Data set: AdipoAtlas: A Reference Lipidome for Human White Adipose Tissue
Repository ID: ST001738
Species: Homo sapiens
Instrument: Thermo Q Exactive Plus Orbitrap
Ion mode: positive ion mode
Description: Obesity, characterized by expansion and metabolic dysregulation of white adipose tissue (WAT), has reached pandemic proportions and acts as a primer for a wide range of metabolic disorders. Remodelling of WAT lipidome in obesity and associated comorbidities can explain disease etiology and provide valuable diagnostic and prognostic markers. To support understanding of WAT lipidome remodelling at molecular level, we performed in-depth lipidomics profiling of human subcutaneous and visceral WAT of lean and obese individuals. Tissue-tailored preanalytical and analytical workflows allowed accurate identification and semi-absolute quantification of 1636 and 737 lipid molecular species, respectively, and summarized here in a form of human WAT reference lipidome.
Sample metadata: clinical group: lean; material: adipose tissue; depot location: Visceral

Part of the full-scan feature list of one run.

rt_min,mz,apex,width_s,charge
6.39,868.544,4.8e5,6,-
6.39,914.079,4.8e5,4,-
6.39,425.279,4.7e5,8,2
6.39,391.157,4.2e5,5,-
6.39,864.647,3.2e5,13,-
6.40,158.027,2.6e6,9,-
6.40,910.554,2.5e6,5,1
6.40,846.597,1.1e6,7,-
6.40,915.087,6.5e5,4,-
6.40,874.085,6.0e5,4,-
6.40,872.650,5.6e5,7,1
6.40,847.099,5.2e5,5,-
6.40,873.077,4.9e5,5,-
6.40,809.056,4.7e5,4,-
6.40,787.983,4.5e5,7,2
6.40,402.764,4.3e5,5,-
6.40,851.672,4.2e5,6,-
6.40,386.202,3.6e5,6,-
6.40,913.072,3.4e5,4,-
6.40,954.074,3.3e5,4,-
6.40,823.096,3.1e5,4,-
6.40,825.620,2.6e5,9,-
6.41,159.970,9.7e5,6,-
6.41,214.095,3.9e5,5,-
6.41,534.972,3.8e5,6,-
6.41,346.171,2.9e5,5,-
6.41,475.294,2.7e5,7,-
6.42,465.286,6.0e5,5,-
6.42,546.344,2.8e5,13,-
6.42,829.053,2.4e5,4,-
6.43,157.975,2.8e6,4,-
6.43,831.069,2.7e6,5,-
6.43,424.778,1.0e6,7,1
6.43,834.088,1.0e6,5,1
6.43,821.591,8.8e5,5,2
6.43,846.092,8.6e5,7,-
6.43,830.060,7.8e5,5,-
6.43,850.668,7.3e5,8,-
6.43,812.077,6.1e5,9,-
6.43,847.602,3.6e5,8,-
6.43,424.272,2.9e5,9,-
6.43,956.592,2.8e5,7,-
6.43,898.666,2.4e5,6,-
6.44,813.609,2.1e6,5,-
6.44,860.615,2.1e6,7,1
6.44,900.570,1.1e6,2,1
6.44,873.582,7.4e5,6,1
6.44,844.619,6.2e5,7,1
6.44,825.086,5.6e5,10,-
6.44,530.017,5.3e5,8,-
6.44,908.569,4.9e5,6,1
6.44,786.509,4.4e5,5,-
6.44,782.604,4.4e5,7,-
6.44,422.762,4.4e5,3,-
6.44,846.635,4.0e5,8,1
6.44,848.653,3.9e5,5,-
6.44,824.617,3.9e5,7,-
6.44,826.536,3.3e5,5,-
6.44,202.648,2.6e5,6,-
6.44,347.269,2.5e5,8,-
6.44,159.970,1.2e6,3,-
6.44,859.569,3.3e5,4,2
6.44,499.284,2.9e5,18,-
6.44,798.638,2.3e5,4,-
6.45,816.551,1.2e6,5,2
6.45,1050.561,3.5e5,6,1
6.45,214.084,2.9e5,9,-
6.46,184.073,6.4e5,6,-
6.46,798.064,5.5e5,7,2
6.46,783.608,3.8e5,4,-
6.46,901.071,2.7e5,5,2
6.47,785.506,7.9e5,13,2
6.47,825.656,4.4e5,12,-
6.47,214.095,4.2e5,9,-
6.48,968.558,1.2e6,6,1
6.48,844.525,8.8e5,6,1
6.48,825.590,4.1e5,9,-
6.48,1195.835,3.2e5,4,-
6.48,930.560,3.2e5,6,1
6.48,799.640,2.9e5,4,-
6.48,742.482,2.7e5,4,-
6.48,842.545,2.6e5,5,2
6.49,822.638,1.4e6,9,1
6.49,793.562,1.2e6,4,2
6.49,300.946,5.0e5,6,-
6.49,801.542,3.9e5,4,2
6.49,278.955,2.8e5,4,-
6.49,416.780,2.6e5,5,-
6.49,745.474,2.5e5,3,-
6.49,887.056,2.4e5,3,-
6.50,202.969,2.6e6,8,-
6.50,200.997,2.3e6,10,-
6.50,818.605,2.3e6,11,1
6.50,410.762,1.9e6,5,2
6.50,846.541,1.6e6,7,1
6.50,902.529,1.1e6,5,1
6.50,158.973,7.4e5,9,-
6.50,774.628,7.1e5,6,-
6.50,783.535,6.5e5,4,-
6.50,880.537,6.4e5,6,1
6.50,797.562,5.9e5,6,-
6.50,195.640,5.7e5,6,-
6.50,804.045,5.2e5,4,-
6.50,812.541,4.2e5,2,2
6.50,845.552,3.8e5,4,2
6.50,884.539,3.5e5,7,1
6.50,984.532,3.5e5,4,1
6.50,176.023,3.0e5,3,-
6.50,360.959,2.7e5,7,-
6.50,195.891,2.5e5,6,-
6.50,204.968,2.5e5,10,-
6.50,787.010,2.4e5,6,-
6.50,856.561,2.3e5,5,-
6.51,252.046,9.0e5,10,-
6.51,840.649,4.1e5,9,1
6.51,568.377,3.2e5,6,-
6.51,833.565,4.9e5,4,-
6.51,813.086,4.2e5,6,1
6.51,546.009,2.4e5,17,-
6.52,773.626,1.9e6,7,-
6.52,218.943,5.3e5,6,-
6.52,843.548,3.2e5,6,2
6.52,296.928,2.3e5,7,-
6.53,181.029,1.9e6,24,-
6.53,850.573,1.5e6,5,1
6.53,159.970,1.4e6,5,-
6.53,768.555,1.3e6,6,1
6.53,818.510,8.5e5,5,1
6.53,846.560,7.5e5,5,1
6.53,778.573,6.3e5,6,-
6.53,790.536,4.2e5,5,1
6.53,842.664,4.0e5,8,1
6.53,786.064,2.9e5,7,-
6.53,530.351,2.5e5,6,-
6.54,200.997,2.4e6,6,-
6.54,756.590,1.5e6,7,-
6.54,474.291,9.7e5,12,-
6.54,824.654,7.4e5,10,-
6.54,799.575,4.9e5,9,-
6.54,800.584,4.1e5,6,2
6.54,230.248,3.8e5,7,-
6.54,826.555,3.5e5,5,1
6.54,183.062,3.3e5,17,-
6.54,785.056,3.2e5,4,-
6.54,816.568,3.0e5,8,-
6.54,425.785,2.9e5,4,-
6.54,823.099,2.7e5,6,-
6.54,1177.350,2.6e5,4,2
6.54,765.970,2.3e5,10,-
6.55,807.068,1.4e6,8,-
6.55,820.582,9.2e5,9,2
6.55,822.598,7.7e5,9,-
6.56,390.764,3.8e5,6,2
6.57,780.531,1.7e6,5,1
6.57,890.586,1.6e6,8,1
6.57,337.285,1.3e6,6,1
6.57,888.570,1.2e6,6,1
6.57,757.594,7.0e5,7,-
6.57,906.559,4.5e5,6,1
6.57,776.520,3.4e5,6,1
6.57,848.576,3.1e5,6,1
6.57,904.544,2.6e5,6,1
6.57,800.617,1.2e6,9,1
6.57,787.071,5.1e5,6,-
6.57,800.078,4.4e5,7,1
6.57,804.061,3.4e5,4,-
6.57,852.684,2.8e5,18,1
6.57,1179.867,2.6e5,6,-
6.57,817.070,2.4e5,4,-
6.58,823.603,3.1e5,15,-
6.58,403.772,2.9e5,8,-
6.58,811.100,2.9e5,8,1
6.59,808.077,1.6e6,7,-
6.59,798.601,1.4e6,8,1
6.59,411.770,1.3e6,6,2
6.59,805.068,4.2e5,8,-
6.59,762.542,4.1e5,5,1
6.59,1178.860,2.4e5,4,2
6.60,216.086,2.6e6,20,-
6.60,854.700,8.8e5,6,1
6.60,788.079,4.5e5,6,-
6.60,815.560,3.4e5,9,2
6.60,1180.371,3.2e5,4,1
6.60,803.635,2.8e5,7,-
6.60,196.144,2.4e5,7,-
6.60,882.553,2.4e5,8,1
6.61,809.084,1.4e6,6,1
6.61,797.085,1.2e6,5,-
6.61,884.569,4.2e5,7,-
6.62,798.094,1.1e6,4,-
6.62,806.076,5.2e5,4,-
6.62,777.508,3.1e5,18,-
6.63,159.970,1.5e6,7,-
6.63,826.668,8.5e5,7,1
6.63,730.575,5.2e5,6,1
6.63,196.648,5.0e5,8,-
6.63,857.719,3.9e5,6,1
6.63,1189.377,3.4e5,6,1
6.63,214.096,3.0e5,6,-
6.63,196.899,2.5e5,8,-
6.63,728.558,2.5e5,7,-
6.63,412.778,1.7e6,7,2
6.63,214.084,3.6e5,15,-
6.64,826.573,1.2e6,6,1
6.64,799.101,6.9e5,5,-
6.64,802.632,5.4e5,6,-
6.64,1187.363,3.1e5,7,2
6.65,795.573,1.9e6,6,2
6.65,816.648,1.7e6,8,1
6.65,828.685,1.2e6,6,1
6.65,738.541,1.0e6,7,-
6.65,763.492,9.9e5,15,2
6.65,856.715,8.3e5,7,-
6.65,791.557,4.4e5,4,2
6.65,489.816,4.4e5,6,-
6.65,892.599,4.0e5,7,1
6.65,805.573,3.6e5,6,-
6.65,760.506,3.4e5,6,-
6.65,521.297,2.4e5,6,-
6.66,794.567,2.0e6,7,2
6.66,812.602,5.1e5,5,-
6.66,803.561,4.7e5,3,-
6.66,794.060,4.1e5,5,-
6.66,1175.360,4.1e5,6,2
6.66,1176.872,4.1e5,3,2
6.66,791.052,2.5e5,2,-
6.67,862.554,7.7e5,7,1
6.67,1173.349,3.2e5,3,2
6.67,1164.871,2.8e5,5,-
6.68,778.535,1.5e6,9,1
6.68,800.653,1.3e6,8,1
6.68,489.315,8.1e5,6,-
6.68,784.077,7.7e5,6,-
6.68,781.052,5.4e5,7,-
6.68,792.566,4.4e5,4,2
6.68,789.545,2.8e5,5,-
6.69,758.605,1.4e6,4,-
6.69,798.638,1.3e6,7,1
6.69,785.085,1.2e6,6,1
6.69,864.570,9.5e5,6,1
6.69,779.556,9.3e5,6,-
6.69,1161.850,7.1e5,5,2
6.69,777.543,5.6e5,6,-
6.69,497.307,4.8e5,23,-
6.69,739.545,4.6e5,7,-
6.69,856.538,3.9e5,7,1
6.70,400.271,5.8e5,11,2
6.70,801.547,3.2e5,8,-
6.70,770.569,1.7e6,11,2
6.70,740.558,1.6e6,14,-
6.70,782.061,1.3e6,5,-
6.70,792.571,3.7e5,10,-
6.70,559.701,3.4e5,8,-
6.71,797.528,1.5e6,8,-
6.71,189.640,6.4e5,8,-
6.71,1150.355,4.1e5,5,2
6.71,778.045,3.7e5,6,-
6.71,859.556,3.2e5,4,-
6.71,1159.842,3.1e5,3,2
6.71,407.748,2.3e5,3,-
6.72,398.762,1.4e6,10,2
6.72,783.069,1.1e6,8,-
6.72,190.144,9.1e5,8,-
6.72,780.059,7.5e5,8,-
6.72,748.575,6.1e5,2,-
6.72,515.341,4.4e5,4,-
6.72,214.084,4.1e5,7,-
6.72,391.781,3.9e5,4,-
6.72,568.711,3.7e5,5,-
6.72,190.395,3.7e5,8,-
6.72,189.891,3.6e5,7,-
6.72,1158.336,2.9e5,4,-
6.72,1157.863,2.6e5,3,-
6.72,1159.372,2.4e5,3,-
6.73,399.770,1.6e6,7,-
6.73,777.602,1.3e6,6,1
6.73,741.561,6.8e5,14,-
6.73,779.079,5.1e5,7,-
6.73,778.574,2.6e5,6,-
6.74,758.606,1.3e6,5,-
6.74,772.078,1.3e6,7,1
6.74,778.551,8.3e5,6,2
6.74,768.090,8.2e5,4,1
6.74,1158.870,4.0e5,5,-
6.74,758.636,3.0e5,5,-
6.74,831.703,2.8e5,6,-
6.75,767.082,5.5e5,4,-
6.75,775.064,2.9e5,5,-
6.75,760.807,2.3e5,4,-
6.76,791.569,8.4e5,7,-
6.76,779.583,4.2e5,8,-
6.76,776.073,4.2e5,5,-
6.76,767.541,3.0e5,6,2
6.76,184.073,2.8e6,11,-
6.76,690.544,2.3e6,5,1
6.76,752.521,1.1e6,4,1
6.76,802.668,1.0e6,5,1
6.76,807.518,1.0e6,15,2
6.76,531.325,8.2e5,6,2
6.76,791.636,6.5e5,5,-
6.76,761.625,6.5e5,4,-
6.76,830.700,5.6e5,7,-
6.76,778.075,3.5e5,6,-
6.76,858.553,3.5e5,12,-
6.76,188.401,3.2e5,5,-
6.76,751.600,2.7e5,7,-
6.76,560.036,2.7e5,6,-
6.77,216.086,2.9e6,4,-
6.77,748.612,2.2e6,4,1
6.77,766.572,1.9e6,5,-
6.77,768.552,1.5e6,7,1
6.77,770.061,7.0e5,5,-
6.77,704.558,6.8e5,5,1
6.77,757.054,6.7e5,8,-
6.77,1148.339,4.4e5,3,-
6.77,1149.850,4.1e5,7,-
6.77,764.536,3.2e5,5,-
6.77,183.136,2.7e5,5,-
6.78,770.509,8.0e5,6,1
6.78,396.284,7.7e5,7,2
6.78,769.052,5.4e5,6,-
6.78,712.526,3.2e5,4,-
6.78,170.027,2.5e5,12,-
6.79,544.357,1.1e6,9,3
6.79,758.062,8.7e5,4,1
6.79,214.084,4.7e5,3,-
6.79,745.054,3.3e5,6,-
6.79,798.563,3.0e5,7,-
6.79,752.535,2.9e5,5,2
6.79,740.521,2.5e5,5,-
6.79,1124.338,2.4e5,4,-
6.80,385.754,5.4e5,6,2
6.80,766.073,3.3e5,4,-
6.80,836.538,3.0e5,10,-
6.80,1135.332,2.9e5,4,-
6.80,323.182,2.4e5,8,-
6.80,1149.347,2.4e5,5,-
6.81,200.997,2.4e6,12,-
6.81,718.539,1.9e6,5,1
6.81,772.525,1.7e6,6,1
6.81,746.061,7.9e5,4,-
6.81,183.640,6.5e5,5,-
6.81,838.555,5.9e5,8,1
6.81,799.521,5.6e5,4,2
6.81,832.537,5.4e5,6,1
6.81,765.543,5.3e5,5,2
6.81,452.278,4.4e5,15,-
6.81,430.228,4.4e5,6,1
6.81,583.052,3.9e5,3,-
6.81,800.580,3.7e5,8,-
6.81,730.573,3.6e5,4,1
6.81,756.044,3.5e5,5,-
6.81,733.592,3.3e5,6,-
6.81,183.891,2.9e5,5,-
6.81,1136.841,2.7e5,5,-
6.82,749.626,1.8e6,5,1
6.82,159.970,1.3e6,4,-
6.82,395.767,3.2e5,5,-
6.82,755.082,2.6e5,5,2
6.82,407.275,2.3e5,6,-
6.82,569.045,2.3e5,14,-
6.83,753.543,4.2e5,4,2
6.83,386.762,6.3e5,10,2
6.84,165.051,1.5e6,6,-
6.84,742.536,1.3e6,6,1
6.84,726.505,6.3e5,6,1
6.84,324.699,4.1e5,6,2
6.84,744.494,3.0e5,7,-
6.84,702.506,2.3e5,7,-
6.85,235.118,4.9e5,6,-
6.85,207.123,3.4e5,7,-
6.86,496.304,1.9e6,42,2
6.87,158.013,2.0e6,5,-
6.87,291.075,9.4e5,6,1
6.87,487.299,4.0e5,5,2
6.87,193.986,3.6e5,51,-
6.87,745.498,2.4e5,5,-
6.88,297.092,2.7e6,7,1
6.88,298.186,1.3e6,7,1
6.88,291.084,1.2e6,6,-
6.88,692.523,1.0e6,5,1
6.88,313.066,4.6e5,8,-
6.88,545.026,4.1e5,12,-
6.89,180.978,2.0e6,5,-
6.89,354.716,3.9e5,7,-
6.89,372.746,3.1e5,5,3
6.89,379.772,2.9e5,6,-
6.89,379.095,2.7e5,6,-
6.89,772.549,3.2e5,9,-
6.90,706.573,5.7e5,7,1
6.90,520.795,4.8e5,27,2
6.90,362.957,2.7e5,23,-
6.90,775.568,2.6e5,10,-
6.90,844.049,2.5e5,8,-
6.90,396.726,2.3e5,16,-
6.91,678.507,2.0e6,5,1
6.91,692.559,1.6e6,6,1
6.91,158.973,1.2e6,53,-
6.91,214.084,4.6e5,8,-
6.91,509.804,2.9e5,11,-
